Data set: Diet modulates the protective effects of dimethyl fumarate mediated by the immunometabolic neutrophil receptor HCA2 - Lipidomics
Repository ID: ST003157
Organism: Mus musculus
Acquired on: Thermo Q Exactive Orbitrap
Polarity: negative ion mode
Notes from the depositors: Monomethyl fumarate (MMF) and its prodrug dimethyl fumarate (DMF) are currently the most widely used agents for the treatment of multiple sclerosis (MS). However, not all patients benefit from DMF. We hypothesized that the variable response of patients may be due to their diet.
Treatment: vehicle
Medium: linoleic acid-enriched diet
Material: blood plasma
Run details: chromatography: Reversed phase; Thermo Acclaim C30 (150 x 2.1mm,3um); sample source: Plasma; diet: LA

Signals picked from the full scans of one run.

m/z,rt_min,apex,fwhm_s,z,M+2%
1550.891,13.20,2.1e5,14,-,-
940.628,13.20,2.1e5,17,1,-
917.585,13.20,1.8e5,26,1,-
1986.167,13.20,1.7e5,26,1,-
985.574,13.20,1.6e5,47,1,-
1670.219,13.20,1.6e5,14,1,-
1739.220,13.20,1.5e5,18,-,-
1548.877,13.20,1.4e5,14,-,-
2596.816,13.20,1.4e5,17,-,-
1807.206,13.20,1.3e5,14,-,-
1682.244,13.20,1.2e5,14,1,-
1094.530,13.20,8.8e4,41,-,-
992.585,13.20,7.6e4,41,-,-
897.634,13.26,1.0e6,17,1,15
769.624,13.26,1.0e6,17,1,13
950.612,13.26,4.9e5,23,1,-
965.621,13.26,4.2e5,19,1,-
1740.233,13.26,4.0e5,18,1,56
844.550,13.26,3.3e5,14,1,-
1808.222,13.26,2.9e5,18,1,55
848.596,13.26,2.6e5,38,-,-
796.549,13.26,2.3e5,14,1,-
858.538,13.26,2.2e5,21,1,-
771.576,13.26,2.1e5,26,-,-
1018.601,13.26,2.1e5,19,1,-
1876.208,13.26,1.7e5,17,1,74
916.579,13.26,1.7e5,53,-,-
902.649,13.26,1.6e5,23,1,-
1944.197,13.26,1.6e5,17,1,-
1753.232,13.26,1.5e5,14,1,-
1669.287,13.26,1.3e5,14,-,-
2054.156,13.26,1.2e5,26,1,59
1821.220,13.26,1.1e5,14,1,-
1011.589,13.26,8.8e4,44,-,-
1867.183,13.26,7.9e4,30,1,-
2123.143,13.26,7.2e4,34,-,-
1908.152,13.26,7.1e4,16,1,95
1080.592,13.26,6.7e4,47,-,-
790.600,13.32,3.4e5,19,-,-
844.652,13.32,3.0e5,14,1,-
1033.608,13.32,2.4e5,16,1,-
667.515,13.32,2.4e5,161,-,-
1558.180,13.32,1.6e5,13,1,-
1101.597,13.32,1.3e5,20,-,-
405.190,13.32,1.2e5,32,-,-
1086.587,13.32,1.1e5,23,-,-
362.167,13.32,1.1e5,35,-,-
1169.586,13.32,9.6e4,13,-,-
891.600,13.38,1.0e6,16,1,16
752.562,13.38,9.9e5,16,1,-
880.533,13.38,6.5e5,16,1,-
948.520,13.38,5.2e5,16,1,-
865.583,13.38,3.0e5,13,1,-
1173.550,13.38,2.2e5,36,-,-
1532.165,13.38,2.2e5,16,1,49
820.551,13.38,1.8e5,13,1,-
1600.151,13.38,1.8e5,13,1,-
1626.166,13.38,1.3e5,16,-,-
786.647,13.38,1.2e5,13,-,-
959.594,13.38,1.2e5,13,-,-
1694.152,13.38,1.2e5,19,-,-
881.679,13.38,1.1e5,16,-,-
1736.128,13.38,9.6e4,13,-,-
1054.561,13.38,9.1e4,47,-,-
868.647,13.43,4.3e5,22,-,-
1016.508,13.43,2.8e5,13,1,-
838.599,13.43,2.5e5,19,1,-
1240.533,13.43,2.3e5,41,1,-
820.612,13.43,2.0e5,35,-,-
1084.495,13.43,1.6e5,13,-,-
1524.879,13.43,1.4e5,12,1,-
1308.521,13.43,1.3e5,38,1,-
714.547,13.43,1.2e5,16,-,-
1152.484,13.43,8.9e4,13,-,-
1376.509,13.43,8.1e4,24,1,-
966.570,13.43,7.1e4,78,-,-
1456.892,13.47,8.9e5,19,1,42
842.631,13.47,8.1e5,26,1,-
869.650,13.47,4.1e5,19,-,-
1381.860,13.47,4.0e5,15,1,36
896.686,13.47,3.2e5,12,1,-
722.515,13.47,8.8e4,12,-,-
1162.519,13.47,7.0e4,21,-,-
665.506,13.47,4.8e4,72,-,-
1444.496,13.47,4.7e4,15,-,-
1494.908,13.53,6.2e5,18,1,46
920.647,13.53,5.2e5,12,1,-
812.584,13.53,2.2e5,18,1,-
1449.848,13.53,1.5e5,15,1,-
529.464,13.53,1.4e5,12,-,-
894.664,13.53,1.3e5,18,1,-
988.635,13.53,1.1e5,12,-,-
922.543,13.53,8.6e4,12,-,-
1060.572,13.53,4.5e4,21,-,-
1284.553,13.53,3.7e4,18,-,-
1062.588,13.58,1.1e6,44,1,19
1130.576,13.58,7.3e5,41,1,20
1198.564,13.58,5.3e5,38,-,-
1266.550,13.58,3.1e5,38,1,-
612.559,13.58,2.6e5,12,1,-
